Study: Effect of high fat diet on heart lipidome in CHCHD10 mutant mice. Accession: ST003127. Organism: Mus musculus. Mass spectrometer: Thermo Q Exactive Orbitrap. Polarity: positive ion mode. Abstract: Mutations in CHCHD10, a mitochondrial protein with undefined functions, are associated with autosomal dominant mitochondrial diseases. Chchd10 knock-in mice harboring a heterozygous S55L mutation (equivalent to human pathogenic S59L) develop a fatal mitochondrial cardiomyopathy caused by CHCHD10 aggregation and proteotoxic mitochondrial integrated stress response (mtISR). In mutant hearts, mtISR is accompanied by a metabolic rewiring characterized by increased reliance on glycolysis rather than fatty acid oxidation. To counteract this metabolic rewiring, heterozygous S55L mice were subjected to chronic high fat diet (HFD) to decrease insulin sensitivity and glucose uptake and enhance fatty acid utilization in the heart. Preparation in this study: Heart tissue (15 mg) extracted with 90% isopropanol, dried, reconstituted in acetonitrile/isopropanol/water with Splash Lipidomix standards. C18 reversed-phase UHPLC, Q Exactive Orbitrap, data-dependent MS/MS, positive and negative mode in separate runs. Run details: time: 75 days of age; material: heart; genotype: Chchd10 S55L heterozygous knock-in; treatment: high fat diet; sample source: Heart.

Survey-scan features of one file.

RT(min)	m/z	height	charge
19.86	313.2731	1.6e6	-
19.86	734.6034	1.4e6	1
19.86	834.5393	7.7e5	-
19.86	718.5711	5.1e5	-
19.86	870.6133	4.3e5	-
19.88	798.6344	3.7e6	1
19.88	641.5133	1.4e6	-
19.88	720.5870	1.3e6	-
19.88	610.1834	1.3e6	-
19.88	667.5298	1.2e6	-
19.88	282.2787	1.2e6	-
19.88	643.5267	8.7e5	-
19.88	478.2921	3.3e5	-
19.90	750.5370	4.9e6	1
19.90	852.5847	3.5e6	1
19.90	663.4946	1.8e6	1
19.90	534.5242	1.6e6	1
19.90	1074.0625	1.5e6	1
19.90	552.5346	1.2e6	-
19.90	868.6038	1.0e6	-
19.90	747.6078	9.9e5	-
19.90	916.7452	8.3e5	-
19.92	833.6500	3.1e6	1
19.92	559.5164	2.9e6	1
19.92	610.6241	2.2e6	1
19.92	846.6328	1.6e6	1
19.92	575.4900	1.4e6	-
19.92	584.5606	1.1e6	-
19.92	581.5717	1.1e6	-
19.92	391.2835	9.2e5	-
19.92	803.5726	8.5e5	-
19.92	679.4692	8.1e5	-
19.92	872.6838	6.9e5	-
19.92	820.6193	4.9e5	-
19.92	861.6167	4.8e5	-
19.94	852.6458	3.5e6	1
19.94	766.5361	1.7e6	-
19.94	736.5853	1.0e6	-
19.94	705.4856	1.0e6	-
19.94	582.5937	9.9e5	1
19.94	596.6080	9.3e5	1
19.94	895.5734	6.6e5	-
19.94	595.5871	6.3e5	-
19.94	596.5238	5.2e5	-
19.96	804.5881	3.1e6	1
19.96	689.5100	1.6e6	1
19.96	622.5399	9.3e5	-
19.96	724.5632	6.8e5	-
19.96	851.6719	5.3e5	-
19.96	921.5900	5.0e5	-
19.96	770.6048	3.3e5	-
19.98	844.6429	4.0e6	1
19.98	808.5819	3.9e6	1
19.98	785.5908	1.3e6	-
19.98	775.6042	1.1e6	-
19.98	827.6183	1.1e6	1
19.98	798.5375	8.4e5	1
19.98	832.5820	6.7e5	-
19.98	745.6196	6.0e5	-
19.98	627.5344	5.0e5	-
19.98	849.5981	4.4e5	-
19.98	585.5651	4.2e5	-
19.99	774.5423	1.4e6	1
19.99	767.5389	9.1e5	-
19.99	724.5253	3.8e5	-
19.99	769.5900	3.5e5	-
19.99	732.6086	3.4e5	-
20.01	1177.7796	5.9e5	1
20.01	822.5371	5.8e5	-
20.01	578.5501	4.7e5	1
20.01	1025.7359	4.7e5	-
20.01	807.5719	4.1e5	-
20.01	830.5639	3.9e5	-
20.01	943.7205	3.8e5	-
20.01	858.5991	3.3e5	-
20.03	1155.7994	1.6e6	1
20.03	816.5240	1.3e6	-
20.03	704.5937	1.0e6	1
20.03	540.5338	8.9e5	-
20.03	742.5361	8.1e5	-
20.03	637.5559	7.4e5	-
20.03	560.5397	4.2e5	1
20.03	623.5427	3.6e5	-
20.05	731.5767	4.1e6	1
20.05	710.5689	2.0e6	1
20.05	730.6090	6.2e5	-
20.05	579.5328	3.4e5	-
20.07	874.6673	2.8e6	1
20.07	784.5815	2.0e6	-
20.07	751.5627	1.0e6	-
20.07	731.6066	9.0e5	-
20.07	728.6009	7.3e5	1
20.07	670.5603	5.5e5	-
20.07	919.7403	5.2e5	-
20.07	736.6076	4.1e5	-
20.07	707.5792	4.1e5	-
20.07	666.4611	3.8e5	-
20.07	612.1809	3.7e5	-
20.07	921.7551	3.4e5	-
20.07	771.6352	3.3e5	-
20.07	891.6667	3.2e5	-
20.09	822.5989	3.2e6	1
20.09	784.5246	3.0e6	1
20.09	754.6176	1.3e6	-
20.09	806.5673	6.9e5	-
20.09	736.5439	4.1e5	-
20.09	768.6285	3.7e5	-
20.09	820.6609	3.5e5	-
20.09	719.5415	3.2e5	-
20.11	755.5769	5.8e6	-
20.11	1189.7641	3.8e6	1
20.11	793.6117	1.7e6	1
20.11	847.6897	1.6e6	1
20.11	369.3510	7.1e5	-
20.11	846.6682	5.9e5	-
20.11	838.6739	5.9e5	1
20.11	832.6562	4.2e5	-
20.11	893.7212	3.3e5	-
20.13	864.6465	5.8e6	1
20.13	848.6510	5.8e6	1
20.13	700.6083	6.5e5	-
20.15	767.5779	1.5e6	-
20.15	337.2730	1.1e6	1
20.15	671.5636	5.1e5	-
20.17	669.5441	1.2e6	-
20.17	716.5574	1.2e6	1
20.17	792.5887	6.3e5	-
20.17	662.9479	4.4e5	-
20.19	853.6773	2.3e6	1
20.19	707.5012	1.5e6	1
20.19	783.6330	1.4e6	-
20.19	726.6230	9.3e5	-
20.19	791.5398	8.5e5	-
20.19	878.6594	6.3e5	1
20.19	833.6516	6.0e5	-
20.19	694.5614	4.0e5	-
20.19	536.1646	3.3e5	-
20.21	824.6120	3.3e6	1
20.21	523.4716	1.5e6	1
20.21	599.5032	1.2e6	1
20.21	918.7369	8.2e5	-
20.21	1108.7705	8.1e5	1
20.21	872.7155	6.9e5	-
20.21	631.5656	6.6e5	1
20.21	700.5684	5.8e5	1
20.21	614.5537	3.6e5	-
20.23	655.4693	2.7e6	1
20.23	558.5089	2.0e6	1
20.23	827.6588	9.6e5	-
20.23	755.6211	7.6e5	-
20.23	945.7563	4.6e5	-
20.25	778.6163	5.4e6	1
20.25	617.5134	2.6e6	1
20.25	563.4641	2.0e6	1
20.25	738.6226	2.0e6	1
20.25	862.6291	1.4e6	1
20.25	388.3415	8.0e5	1
20.25	579.4379	6.8e5	-
20.25	829.6806	6.3e5	-
20.25	835.6644	6.2e5	1
20.25	888.6449	6.1e5	1
20.25	1130.7502	6.0e5	1
20.25	626.5211	5.9e5	-
20.25	727.6269	4.7e5	-
20.25	833.6086	3.8e5	-
20.25	723.5098	3.6e5	-
20.27	643.5287	4.9e6	1
20.27	681.4844	4.9e6	1
20.27	822.6352	3.5e6	1
20.27	605.4536	2.3e6	1
20.27	285.2418	1.4e6	1
20.27	625.5189	7.4e5	-
20.27	809.6697	6.6e5	-
20.27	840.5806	6.4e5	1
20.27	594.5812	4.6e5	-
20.27	696.5756	4.1e5	-
20.27	632.5282	4.0e5	-
20.27	873.7184	3.4e5	-
20.29	549.4870	5.7e6	1
20.29	794.6419	1.8e6	-
20.29	567.4977	9.0e5	1
20.29	852.5867	7.7e5	-
20.29	361.2730	6.1e5	-
20.29	387.2889	5.4e5	-
20.29	708.5764	4.5e5	1
20.29	774.7294	4.5e5	-
20.29	576.5711	4.2e5	-
20.29	817.5524	4.1e5	-
20.31	830.6045	4.8e6	1
20.31	825.6844	2.3e6	1
20.31	1171.7529	8.9e5	1
20.31	864.6888	4.0e5	-
20.32	691.5260	4.4e6	1
20.32	697.3652	1.3e6	1
20.32	922.2893	7.8e5	1
20.32	670.5468	6.8e5	-
20.32	736.5844	6.4e5	1
20.32	847.6684	4.2e5	-
20.32	709.5059	3.5e5	-
20.34	311.2575	2.2e6	-
20.34	750.5594	1.6e6	-
20.34	312.2609	8.1e5	-
20.34	383.3302	3.7e5	-
20.36	782.6471	6.9e5	1
20.36	743.5767	3.5e5	-
20.38	854.6605	8.0e5	1
20.38	916.6782	7.9e5	1
20.38	842.5424	6.8e5	1
20.38	960.7478	3.2e5	-
20.40	798.6362	1.6e6	-
20.40	818.5406	1.2e6	1
20.40	848.5541	6.4e5	1
20.40	881.7084	4.7e5	-
20.40	389.3045	3.6e5	-
20.40	474.4019	3.5e5	-
20.40	896.7503	3.4e5	1
20.42	770.6029	2.0e6	1
20.42	876.6835	1.1e6	1
20.42	742.5743	6.9e5	-
20.42	627.5341	6.7e5	1
20.42	722.5918	5.4e5	1
20.42	764.6404	4.2e5	-
20.44	717.5425	7.4e5	1
20.44	914.7205	3.8e5	1
20.46	712.5874	2.8e6	1
20.46	806.6484	1.7e6	1
20.46	890.6621	1.3e6	1
20.46	1132.0918	8.4e5	1
20.46	611.5857	5.9e5	1
20.46	846.6335	5.2e5	1
20.46	672.5547	4.3e5	-
20.48	604.5064	3.0e6	1
20.48	1154.0748	3.0e6	1
20.48	667.6698	1.8e6	1
20.48	653.6546	1.7e6	1
20.48	624.6026	8.8e5	1
20.48	639.6380	4.7e5	-
20.48	264.2680	4.4e5	-
20.48	894.7364	4.0e5	1
20.50	593.5135	5.5e6	1
20.50	530.5295	1.4e6	1
20.50	550.6276	1.2e6	1
20.50	652.5858	1.1e6	1
20.50	810.6795	4.6e5	-
20.52	822.6001	1.6e6	1
20.52	636.4847	7.5e5	-
20.52	927.7231	4.3e5	-
20.52	670.5595	3.8e5	-
20.54	826.6616	2.0e6	1
20.54	752.6376	1.5e6	1
20.54	700.4725	6.9e5	-
20.54	703.4808	3.5e5	-
20.54	721.6530	3.2e5	-
20.56	664.5877	4.6e6	1
20.56	778.6532	1.2e6	1
20.56	263.2366	1.0e6	1
20.56	726.4893	1.0e6	1
20.56	972.7345	8.5e5	1
20.56	706.6329	4.4e5	-
20.56	792.5890	3.9e5	-
20.56	809.6164	3.6e5	-
20.56	869.7193	3.4e5	-
20.56	538.5193	3.4e5	-
20.56	904.7600	3.2e5	-
20.58	718.6097	3.0e6	1
20.58	678.6021	2.3e6	1
20.58	744.6249	1.2e6	1
20.58	946.7681	1.1e6	-
20.58	1180.0910	9.9e5	1
20.58	692.6173	8.5e5	1
20.58	922.7672	8.5e5	-
20.58	600.5701	8.3e5	1
20.58	698.5933	7.7e5	-
20.58	994.7136	7.5e5	1
20.58	709.4972	5.9e5	-
20.58	731.5421	5.3e5	1
20.58	553.3897	5.1e5	-
20.58	738.5850	4.0e5	-
20.60	807.6078	5.4e6	-
20.60	944.7558	8.6e5	-
20.60	948.7851	8.6e5	1
20.60	726.5866	7.4e5	1
20.60	679.6705	6.6e5	-
20.60	724.6066	6.3e5	-
20.60	925.7093	5.9e5	-
20.60	951.7248	3.7e5	-
20.60	820.5814	3.6e5	-
20.60	905.7628	3.5e5	-
20.60	885.7165	3.3e5	-
20.62	624.2356	4.0e6	1
20.62	798.5993	3.0e6	1
20.62	630.5211	1.3e6	1
20.62	693.6849	8.1e5	1
20.62	618.5810	7.3e5	-
20.62	736.6078	6.7e5	-
20.62	719.5432	5.4e5	-
20.62	684.5764	5.4e5	-
20.62	728.5999	4.7e5	1
20.62	953.7409	4.4e5	-
20.64	665.5109	2.5e6	1
20.64	691.5260	2.3e6	1
20.64	824.6137	1.6e6	-
20.64	968.6991	1.1e6	1
20.64	369.3509	4.1e5	-
20.64	715.5878	3.9e5	-
20.64	669.5391	3.9e5	-
20.64	699.5951	3.6e5	-
20.66	892.6779	2.8e6	1
20.66	828.6894	1.8e6	1
20.66	946.7178	1.7e6	1
20.66	644.5957	1.3e6	1
20.66	774.6581	1.2e6	-
20.66	626.5869	9.7e5	1
20.66	707.5007	7.5e5	1
20.66	666.5762	5.9e5	-
20.66	684.5038	4.9e5	-
20.66	923.7715	4.6e5	-
20.66	1136.8014	4.1e5	-
20.66	845.7130	3.2e5	-
20.66	482.4043	3.2e5	-
20.68	800.6516	4.3e6	1
20.68	828.5869	2.0e6	1
20.68	726.5408	1.1e6	1
20.68	832.6978	3.7e5	-
20.69	854.6021	1.1e6	1
20.69	920.6398	7.9e5	-
20.69	903.6532	6.2e5	1
20.69	740.5990	4.8e5	-
20.69	1022.7488	4.2e5	-
20.71	818.5454	6.5e5	-
20.71	796.6675	5.8e5	-
20.73	746.6042	2.2e6	1
20.73	775.6685	1.4e6	1
20.73	738.6004	5.8e5	-
20.75	802.6765	2.1e6	1
20.75	770.6503	9.4e5	1
20.77	866.6612	5.5e6	1
20.77	819.6933	3.5e6	1
20.77	835.6001	6.8e5	-
20.77	752.5971	5.1e5	-
20.79	588.5573	3.3e6	1
20.79	787.5698	2.2e6	-
20.79	642.5450	1.7e6	1
20.79	385.2730	1.4e6	1
20.79	645.5434	1.2e6	-
20.79	345.3265	7.1e5	-
20.81	604.5773	4.3e6	-
20.81	552.6074	4.1e6	1
20.81	569.5397	1.6e6	-
20.81	648.5541	5.3e5	-
20.81	587.5489	4.6e5	-
20.81	876.7270	4.2e5	-
20.83	626.5127	4.6e6	1
20.83	839.6976	2.6e6	1
20.83	706.5728	1.4e6	1
20.83	1198.0874	1.2e6	1
20.83	755.6203	5.4e5	-
20.83	872.6343	5.1e5	-
20.83	780.6307	4.9e5	-
20.83	633.6165	4.6e5	-
20.83	847.6837	4.6e5	-
20.85	868.6769	4.8e6	1
20.85	846.6210	1.4e6	1
20.85	609.5334	8.8e5	-
20.85	751.6274	5.6e5	-
20.85	668.5614	5.1e5	-
20.85	625.5166	4.2e5	-
20.87	732.5850	4.3e6	1
20.87	810.1505	1.1e6	-
20.87	598.5410	8.7e5	1
20.87	806.5714	5.6e5	-
20.87	591.5516	3.3e5	-
20.89	808.6199	2.7e6	-
20.89	712.6104	1.3e6	1
20.89	877.6391	1.0e6	1
20.89	732.6250	7.0e5	1
20.89	823.1604	6.7e5	-
20.89	996.7336	5.5e5	-
20.91	894.6271	1.8e6	1
20.91	827.6709	8.5e5	-
20.91	755.5776	6.7e5	-
20.91	890.6582	3.4e5	-
20.93	778.5717	2.9e6	1
20.93	864.6455	1.1e6	1
20.93	762.6362	4.6e5	1
20.93	945.7544	3.2e5	-
20.95	568.5660	2.0e6	1
20.95	776.6389	1.0e6	1
20.95	846.6795	5.8e5	-
20.95	590.5484	5.8e5	-
20.95	997.3078	4.9e5	1
20.95	930.7753	4.8e5	1
20.95	603.5327	4.4e5	-
20.95	923.6932	3.2e5	-
20.97	738.6237	2.8e6	1
20.97	615.4953	1.7e6	1
20.97	712.5829	1.5e6	1
20.97	657.4847	8.9e5	-
20.97	1191.7795	8.4e5	1
20.97	742.6164	6.3e5	1
